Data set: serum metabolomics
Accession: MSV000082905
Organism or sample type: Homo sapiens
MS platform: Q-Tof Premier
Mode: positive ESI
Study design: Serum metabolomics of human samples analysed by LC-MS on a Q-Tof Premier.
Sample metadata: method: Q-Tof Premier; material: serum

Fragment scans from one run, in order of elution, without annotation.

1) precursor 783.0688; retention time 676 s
86.097/2
146.982/25
184.073/4
467.257/3
577.517/17
578.519/33
599.496/53
600.503/91
601.041/2
602.329/2
626.524/2
698.483/2
723.492/43
724.496/100
725.007/2
725.499/2
727.149/2
756.528/2
756.557/3
757.550/6
781.086/2
783.060/2

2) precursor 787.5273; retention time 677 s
86.098/2
125.001/3
184.073/100
184.797/2
185.077/26
185.786/1
186.805/1
785.123/2

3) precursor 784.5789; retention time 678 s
125.001/2
146.982/8
184.073/82
185.079/2
502.342/2
577.525/10
579.521/2
599.495/17
600.502/8
601.514/9
603.530/4
625.514/20
626.525/3
723.499/14
724.498/4
725.502/16
749.514/15
750.519/3
760.577/63
761.593/11
782.563/100
784.574/76

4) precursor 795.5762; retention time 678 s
124.999/4
146.983/6
184.074/59
599.501/17
600.479/3
600.517/5
603.525/6
625.489/9
625.525/13
723.490/15
723.548/3
724.493/4
749.505/10
749.537/5
750.529/5
782.562/100
783.080/2
783.563/15
786.611/11
787.588/7
787.623/3
795.565/4

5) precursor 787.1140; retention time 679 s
86.099/2
125.001/4
184.074/100
185.077/21
785.132/1

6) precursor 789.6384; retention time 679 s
125.000/2
184.074/100
185.077/34
186.078/23
187.081/3
787.135/2
787.602/3
787.651/1

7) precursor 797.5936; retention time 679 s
86.098/1
125.001/1
146.982/5
184.074/70
185.077/3
465.240/2
603.535/10
604.532/1
625.517/37
626.521/6
749.508/33
750.507/7
786.600/100
787.602/24

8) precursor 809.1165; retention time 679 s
86.098/2
146.982/20
184.074/12
465.236/3
603.533/13
604.536/25
625.517/55
626.521/100
627.515/1
749.510/47
750.512/93
751.518/2
807.035/2

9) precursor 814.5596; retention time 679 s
184.075/21
304.910/4
363.985/6
443.253/6
447.277/4
447.296/7
502.329/100
503.334/15
506.359/82
506.691/4
507.357/13
520.236/12
524.264/32
558.252/11
603.546/36
604.515/5
604.551/12
626.521/17
750.507/6
808.590/7
809.584/8
814.562/78

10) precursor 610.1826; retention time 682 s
73.047/5
147.067/6
207.035/4
221.083/21
250.969/2
265.024/4
267.001/28
281.052/25
285.007/3
326.968/6
326.986/3
355.072/100
355.911/2
356.417/3
371.091/5
384.950/5
400.985/17
414.915/1
415.034/9
489.050/4
577.110/5
610.188/74

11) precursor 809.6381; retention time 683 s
86.098/3
146.981/14
184.074/100
603.536/3
604.539/21
625.517/11
626.521/100
627.522/3
749.497/6
749.527/2
750.511/90
751.533/3

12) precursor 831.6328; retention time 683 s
146.982/2
184.076/1
283.015/1
490.358/1
608.588/1
648.491/1
648.570/37
648.629/1
649.020/1
649.120/1
649.313/1
649.574/1
653.033/1
757.501/2
772.440/1
772.557/35
772.647/1
773.068/1
773.339/1
773.546/1
774.099/1
831.628/100

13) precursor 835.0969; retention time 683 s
86.098/1
146.982/16
184.072/2
491.249/3
492.254/2
575.502/9
629.553/11
630.552/17
650.533/2
651.532/78
652.535/100
652.958/1
653.525/3
654.482/2
775.526/50
776.526/98
777.118/2
777.331/2
777.396/2
777.524/3
778.792/2
833.022/2

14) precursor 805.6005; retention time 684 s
86.097/1
146.983/2
184.072/2
414.256/2
415.265/2
600.565/2
622.551/81
622.971/1
623.018/2
623.170/2
625.323/2
746.539/100
747.154/3
747.378/2
747.545/4

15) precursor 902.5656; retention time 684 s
146.982/2
339.283/1
625.521/31
629.552/4
651.535/20
775.525/21
785.565/1
787.597/1
817.604/1
834.597/100
835.236/1
835.604/2
835.746/1
836.159/1
836.729/1
837.044/1
885.560/1

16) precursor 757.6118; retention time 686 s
86.097/2
125.001/3
184.073/100
369.357/3
370.357/4
371.193/2
389.193/4
695.543/2
739.586/2
757.616/89

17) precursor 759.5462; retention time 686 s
184.074/7
185.074/2
191.068/5
235.094/2
287.161/1
303.117/1
369.353/1
373.200/1
391.205/8
423.329/1
559.409/34
559.475/1
560.664/1
573.438/1
603.440/12
629.439/1
671.460/1
671.478/1
725.523/1
741.537/2
741.570/1
759.553/100

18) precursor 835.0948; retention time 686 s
146.982/10
184.072/5
341.308/3
443.259/3
491.258/3
575.502/40
575.854/2
629.547/4
630.549/14
651.528/73
652.537/100
652.940/5
775.521/44
776.523/94
776.594/2
777.095/2
777.331/3
779.045/2
779.116/3
779.345/3
824.614/2
835.092/2

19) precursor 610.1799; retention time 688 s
73.048/4
147.068/6
221.084/19
266.999/26
281.048/27
295.108/3
313.272/10
326.973/5
337.274/9
355.070/100
355.344/3
355.432/3
355.663/4
357.228/3
371.105/2
384.957/3
400.983/15
401.009/3
415.031/8
489.068/5
575.501/61
610.185/49

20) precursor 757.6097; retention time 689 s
86.099/1
125.000/3
184.073/90
184.818/1
185.166/1
191.065/1
281.044/1
327.193/2
369.346/2
370.356/2
389.194/9
429.088/2
559.410/7
573.425/1
603.450/1
641.488/1
695.496/1
739.623/2
739.660/1
755.212/1
757.620/100

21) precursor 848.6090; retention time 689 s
146.982/6
175.133/8
184.075/19
233.167/5
291.197/5
651.536/6
652.544/12
665.516/5
665.549/16
678.552/17
776.520/6
780.602/16
789.490/8
789.555/10
795.472/7
801.521/8
802.528/4
818.613/6
834.583/10
835.596/56
836.606/33
848.605/100

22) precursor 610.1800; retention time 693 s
73.048/4
102.129/3
147.067/7
207.035/3
221.084/22
263.247/3
265.013/3
266.997/28
281.048/21
313.272/17
326.965/6
337.273/14
341.014/4
355.069/100
355.417/2
371.096/3
400.983/18
415.037/9
575.504/26
575.896/3
577.116/3
610.180/60

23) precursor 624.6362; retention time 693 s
88.114/100
88.927/2
102.124/1
116.148/3
147.065/5
207.034/4
221.091/4
281.043/2
281.064/3
281.285/2
281.301/3
282.278/14
295.093/5
295.116/3
299.307/10
369.122/6
537.511/2
537.542/28
624.638/22

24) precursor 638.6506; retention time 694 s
60.082/2
82.091/2
102.128/100
102.945/2
103.050/1
282.277/3
337.269/8
337.289/6
338.285/9
339.283/28
340.280/6
340.289/3
340.302/13
341.285/2
341.297/13
537.530/13
603.492/3
603.526/52
621.524/3
621.544/5
638.651/23

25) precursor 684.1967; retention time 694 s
73.050/3
133.086/2
147.063/5
207.032/15
207.051/4
221.083/27
267.001/14
281.051/18
295.110/5
324.981/20
341.017/72
355.069/26
400.998/5
429.088/68
439.354/2
445.125/5
489.040/4
537.486/7
537.510/3
616.468/4
616.488/6
684.200/100

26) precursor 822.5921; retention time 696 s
86.099/1
102.130/1
146.982/3
184.072/3
443.255/1
465.228/1
524.342/1
617.556/4
639.533/24
640.099/1
641.630/1
763.523/20
764.083/1
764.621/1
822.598/100

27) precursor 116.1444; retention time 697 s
58.068/32
60.085/3
72.084/13
74.099/100
74.892/2
74.932/2
74.948/2
75.010/1
76.034/1
86.099/2
88.115/2
116.146/83

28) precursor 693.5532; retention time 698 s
102.129/7
109.101/2
135.117/7
147.117/13
161.131/10
173.147/2
175.147/6
187.142/4
201.159/3
205.195/4
233.227/2
259.233/3
325.201/5
325.223/4
325.253/4
367.323/3
367.340/2
369.354/68
369.383/5
370.301/3
417.288/2
693.549/100

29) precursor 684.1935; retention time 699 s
73.049/6
147.067/14
207.032/23
221.087/21
223.058/6
267.001/9
281.052/21
324.990/3
341.019/95
341.276/3
344.656/9
345.040/5
355.069/45
355.416/3
384.949/4
400.984/10
415.034/4
425.309/4
429.091/91
429.379/4
537.492/8
684.203/100

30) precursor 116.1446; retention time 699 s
53.004/1
57.075/1
58.068/38
60.084/2
72.083/10
73.874/3
74.099/100
74.918/2
74.956/2
74.998/1
75.063/1
75.090/1
86.099/2
88.112/2
116.145/83

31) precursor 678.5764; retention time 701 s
88.114/100
88.924/3
89.050/4
102.129/2
177.118/8
184.073/19
678.582/4

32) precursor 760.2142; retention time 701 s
147.066/5
184.072/11
207.035/5
281.045/6
281.062/5
282.055/14
283.053/7
341.020/14
391.213/12
416.040/6
417.036/8
429.098/8
431.080/7
505.095/16
505.130/5
563.407/7
564.399/10
632.449/11
698.565/7
726.560/6
742.551/14
760.210/100

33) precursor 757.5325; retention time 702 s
88.115/1
184.073/4
281.049/2
281.057/4
341.025/4
341.042/1
371.176/5
375.213/4
389.194/7
389.210/2
503.118/6
578.519/1
616.552/2
616.563/3
685.449/3
739.538/4
739.564/1
757.534/100

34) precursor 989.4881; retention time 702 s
102.132/3
184.076/1
286.989/11
751.559/3
855.599/2
929.466/1
929.503/3
930.307/1
931.474/8
931.525/98
931.609/2
931.994/2
932.136/4
932.223/2
932.496/2
932.915/1
933.098/2
933.770/2
933.824/1
934.354/3
934.730/2
989.486/100

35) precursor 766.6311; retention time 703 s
102.131/2
135.117/3
137.132/3
137.820/2
147.119/7
161.136/4
163.151/2
175.149/8
205.188/3
243.211/5
281.220/2
317.225/3
335.225/8
369.352/61
397.387/9
399.202/7
399.231/2
459.237/5
685.552/3
703.528/5
703.574/31
766.623/100

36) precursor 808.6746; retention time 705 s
88.114/59
102.131/5
184.073/22
225.012/3
369.342/3
603.544/7
625.485/5
625.510/12
625.539/4
741.512/6
749.501/15
749.535/8
762.497/2
808.680/100

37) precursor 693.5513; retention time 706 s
105.072/4
123.115/5
135.117/12
147.116/16
161.131/22
175.146/4
193.198/4
203.180/4
215.173/6
229.191/8
243.213/10
257.220/5
271.239/8
299.275/7
325.210/18
367.341/12
369.349/100
369.822/8
370.344/8
371.215/6
493.145/5
693.554/86

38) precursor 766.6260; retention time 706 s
88.114/3
109.101/4
147.108/7
179.180/3
243.211/10
301.214/7
361.268/4
369.349/100
370.334/7
370.361/8
384.214/6
397.190/17
399.211/9
457.225/4
669.536/8
685.527/5
703.543/7
703.571/52
722.530/3
748.612/8
748.657/7
766.627/62

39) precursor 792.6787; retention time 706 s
88.114/100
88.880/2
88.910/2
89.061/3
89.119/3
130.159/5
184.075/18
185.070/3
185.082/7
186.077/16
187.069/2
387.293/5
577.519/5

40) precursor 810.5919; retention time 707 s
146.981/4
184.074/1
467.252/1
605.549/8
627.534/24
751.524/26
810.598/100

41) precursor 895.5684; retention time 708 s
146.982/2
283.022/3
506.374/1
605.547/6
627.533/12
635.507/2
751.524/18
810.592/84
811.135/1
811.366/2
811.616/1
837.598/2
837.649/1
892.741/1
895.559/100

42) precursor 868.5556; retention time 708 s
146.978/4
163.171/1
184.072/4
263.136/3
341.195/6
359.214/3
605.538/11
605.563/6
627.517/26
628.539/5
727.562/8
728.549/2
751.461/3
751.488/2
751.520/21
751.550/9
752.510/4
810.595/100
810.637/16
811.457/1
818.556/2

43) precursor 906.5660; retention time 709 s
341.305/6
342.309/6
343.311/3
627.530/17
628.536/29
629.201/1
629.540/100
630.105/1
630.548/1
889.538/1
889.570/5
906.566/1

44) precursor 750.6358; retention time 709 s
88.113/7
135.117/2
147.116/2
161.135/4
175.144/2
201.164/3
243.215/4
287.265/2
301.211/3
367.336/4
368.221/3
369.351/100
369.944/2
370.354/2
370.667/2
371.078/2
371.171/3
383.212/3
669.547/5
669.572/3
732.617/2
750.632/44

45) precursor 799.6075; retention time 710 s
184.074/100
469.277/5
526.315/2
627.517/20
627.541/25
629.658/24
739.527/15
741.527/12
751.497/9
751.518/16
752.497/6
788.588/32
788.625/65
788.654/20
788.686/9
789.616/46
799.614/59

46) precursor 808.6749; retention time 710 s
88.113/96
88.958/2
89.123/4
102.127/3
184.074/15
369.346/4
375.136/2
465.222/2
535.462/3
625.509/8
639.559/2
703.512/2
703.570/2
744.484/2
748.508/2
749.498/6
749.523/10
751.573/2
762.470/2
762.503/2
784.593/2
808.674/100

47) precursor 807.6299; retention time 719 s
88.115/1
146.981/1
184.074/1
584.578/1
602.578/1
622.636/1
624.567/34
625.172/1
666.585/3
748.559/42
749.393/1
749.553/1
807.630/100

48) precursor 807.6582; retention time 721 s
146.982/2
184.072/2
584.579/2
602.589/1
624.566/95
625.565/2
666.588/6
748.558/100
749.109/1
749.569/2

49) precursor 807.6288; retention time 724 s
146.983/1
184.073/1
584.572/1
624.567/33
625.561/1
626.813/1
666.582/1
748.559/37
748.954/1
749.055/1
749.211/1
749.571/1
749.689/1
749.986/1
761.505/1
807.627/100

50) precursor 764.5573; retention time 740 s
60.083/1
88.109/1
102.128/100
103.023/1
103.139/1
116.143/1
184.076/1
219.214/1
270.074/2
301.220/1
309.270/2
369.350/9
487.704/1
568.666/1
607.416/1
704.542/2
704.622/2
718.547/2
723.522/3
723.535/2
764.566/81

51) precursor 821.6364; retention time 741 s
146.983/1
184.073/1
598.580/1
616.607/1
636.516/1
638.582/42
638.947/1
639.581/1
640.905/1
760.184/1
762.575/37
762.947/1
763.056/1
763.194/1
763.242/1
763.444/1
763.574/1
764.621/1
764.784/1
765.436/1
765.558/1
821.649/100

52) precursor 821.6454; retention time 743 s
146.979/1
184.074/1
598.596/1
636.614/1
638.580/40
639.114/1
639.575/1
640.784/1
640.871/1
762.577/42
762.653/1
763.036/1
763.583/1
764.262/1
764.967/1
765.230/1
819.052/1
821.645/100

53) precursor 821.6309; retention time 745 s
146.984/2
184.073/1
598.590/3
638.583/90
639.169/1
639.566/1
762.577/100
763.253/1

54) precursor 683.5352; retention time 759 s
135.116/6
147.064/3
147.117/11
161.132/11
175.145/4
203.178/5
207.033/7
215.177/5
221.080/5
243.211/6
259.239/4
267.001/8
273.258/4
281.053/4
287.262/4
315.195/16
341.017/30
355.070/17
369.351/100
400.982/5
429.089/27
683.537/92

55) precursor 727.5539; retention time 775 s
259.129/1
271.131/6
341.022/1
341.209/5
343.224/2
359.219/14
369.360/1
429.088/1
557.428/1
558.439/2
595.454/1
609.466/1
613.462/1
627.476/2
628.484/1
638.466/2
639.473/35
656.478/3
686.429/1
709.552/15
710.556/2
727.561/100

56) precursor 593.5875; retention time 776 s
221.081/1
267.005/1
309.326/28
310.310/100
310.746/1
327.338/23
337.359/1
338.337/2
355.067/3
356.070/2
575.582/2
593.595/62

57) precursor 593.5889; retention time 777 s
266.996/1
282.285/2
309.327/30
310.311/100
310.767/2
310.790/2
310.848/2
310.931/4
312.221/1
327.337/18
338.338/4
355.057/4
355.074/1
356.068/2
575.598/2

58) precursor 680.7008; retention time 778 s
88.113/100
309.330/4
309.347/2
310.312/13
327.333/5
369.350/4
383.143/2
383.160/4
413.284/2
439.198/10
495.262/38
551.326/28
551.370/2
593.591/20
593.620/6
593.650/3
607.395/36
639.961/2
663.423/3
663.450/30
663.473/21
680.704/67

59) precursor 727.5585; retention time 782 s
219.099/2
231.099/10
341.012/1
341.210/5
359.218/17
407.326/1
429.093/1
517.401/3
518.413/2
521.402/1
555.416/1
557.433/3
558.439/14
575.446/9
583.409/2
587.446/3
598.438/4
599.442/47
601.437/2
686.443/1
709.554/15
727.562/100

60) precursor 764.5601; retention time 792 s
60.084/2
88.115/3
102.129/100
102.852/2
102.979/1
103.103/2
135.115/1
140.067/1
146.911/3
268.809/2
327.774/1
369.346/13
424.808/1
616.495/1
669.526/1
704.544/5
707.137/2
764.570/86

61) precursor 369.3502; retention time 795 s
79.055/5
81.072/10
95.087/10
105.071/8
109.102/7
119.085/8
121.102/7
133.102/9
135.117/16
147.117/23
149.133/8
161.133/31
175.148/13
189.165/6
203.179/6
215.181/8
243.212/7
257.226/6
259.244/6
287.271/5
301.141/8
369.350/100

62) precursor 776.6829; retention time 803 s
88.113/100
88.997/1
89.120/2
89.907/1
102.129/2
322.871/2
413.264/4
416.709/1
514.912/1
572.764/1
608.873/1
698.646/3
758.550/3
776.694/41

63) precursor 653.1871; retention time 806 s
73.048/5
88.114/7
102.133/3
147.064/2
221.083/15
266.999/34
281.053/23
355.068/100
355.404/3
355.778/3
362.229/2
371.101/9
395.200/2
400.974/6
401.008/2
413.262/9
415.061/2
449.162/2
577.130/2
593.140/5
593.169/2
653.178/3
